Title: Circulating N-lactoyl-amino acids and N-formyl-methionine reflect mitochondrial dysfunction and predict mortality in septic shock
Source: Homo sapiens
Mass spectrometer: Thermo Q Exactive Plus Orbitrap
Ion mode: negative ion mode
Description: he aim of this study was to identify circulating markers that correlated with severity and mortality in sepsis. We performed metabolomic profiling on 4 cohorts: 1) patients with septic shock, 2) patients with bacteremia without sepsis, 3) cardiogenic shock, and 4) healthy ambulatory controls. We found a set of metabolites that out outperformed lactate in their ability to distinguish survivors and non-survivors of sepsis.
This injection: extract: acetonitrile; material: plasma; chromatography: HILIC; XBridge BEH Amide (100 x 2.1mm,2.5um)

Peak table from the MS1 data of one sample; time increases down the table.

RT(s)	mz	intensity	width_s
494	243.075	3.4e4	16
494	294.179	3.2e4	284
494	369.042	2.9e4	17
495	215.033	3.9e4	85
497	72.993	8.7e4	494
497	139.026	6.2e4	112
497	178.072	3.6e4	52
497	397.042	3.3e4	16
499	234.921	3.0e4	75
499	130.041	3.0e4	246
502	161.093	3.0e4	20
504	91.030	2.1e5	25
507	122.036	3.2e4	52
508	433.026	4.5e4	105
516	173.129	5.5e4	13
517	191.012	7.3e4	30
523	119.035	6.9e5	144
524	116.929	6.5e5	112
528	73.030	5.4e5	134
529	191.108	3.9e4	34
531	567.939	5.0e4	69
532	191.027	8.9e4	87
532	116.983	3.0e4	114
533	91.030	2.2e5	13
535	116.929	6.4e5	10
536	463.954	2.2e5	75
537	191.011	1.0e5	34
540	292.087	3.1e5	64
540	485.936	9.4e4	71
540	300.005	8.5e4	46
540	158.912	3.0e4	226
540	267.091	2.9e4	74
541	112.040	1.1e5	128
541	248.023	4.4e4	48
542	92.035	7.1e5	8
542	344.023	5.4e4	52
542	103.920	3.8e4	53
542	344.210	3.5e4	41
543	116.929	6.8e5	11
543	78.959	5.9e5	281
543	91.030	2.2e5	5
543	710.979	6.9e4	44
543	561.931	5.4e4	64
543	543.968	4.7e4	78
543	159.030	4.0e4	293
543	293.998	4.0e4	43
543	605.895	3.6e4	53
543	504.012	3.4e4	55
543	808.955	3.1e4	25
545	425.998	2.7e5	66
545	273.891	8.8e4	66
545	508.001	8.4e4	75
545	465.991	7.4e4	56
545	688.997	7.0e4	39
545	190.018	4.7e4	88
545	86.001	4.2e4	47
545	464.957	3.0e4	65
545	541.931	3.0e4	32
547	344.017	1.5e5	55
547	294.993	1.3e5	53
547	461.965	1.2e5	71
547	477.939	3.3e4	59
547	226.976	3.0e4	39
547	658.068	2.9e4	73
548	346.000	4.3e5	52
548	190.036	3.2e5	78
548	343.978	1.5e5	46
548	590.004	4.0e4	53
548	372.970	3.4e4	47
550	191.013	9.1e4	25
550	343.967	5.2e4	51
551	91.030	2.1e5	9
551	96.960	1.8e5	188
555	88.988	3.6e5	93
555	479.928	3.0e4	64
557	200.986	2.1e5	122
560	190.932	3.4e4	38
560	343.784	3.2e4	23
561	91.030	2.1e5	13
561	191.011	1.0e5	50
565	583.913	6.6e4	66
570	118.999	3.0e4	119
571	114.936	3.1e4	267
573	198.984	4.6e4	255
575	91.030	2.0e5	45
583	237.091	3.0e4	281
595	172.950	3.0e4	152
608	122.025	6.3e4	16
608	191.011	5.0e4	70
608	172.950	2.9e4	34
610	380.935	5.9e4	239
615	91.030	1.9e5	12
615	364.961	9.2e4	255
627	278.000	4.1e4	100
635	278.932	6.4e4	251
639	91.030	2.0e5	16
645	345.015	5.3e4	173
645	247.990	5.0e4	90
645	172.951	2.8e4	26
656	360.935	4.7e4	199
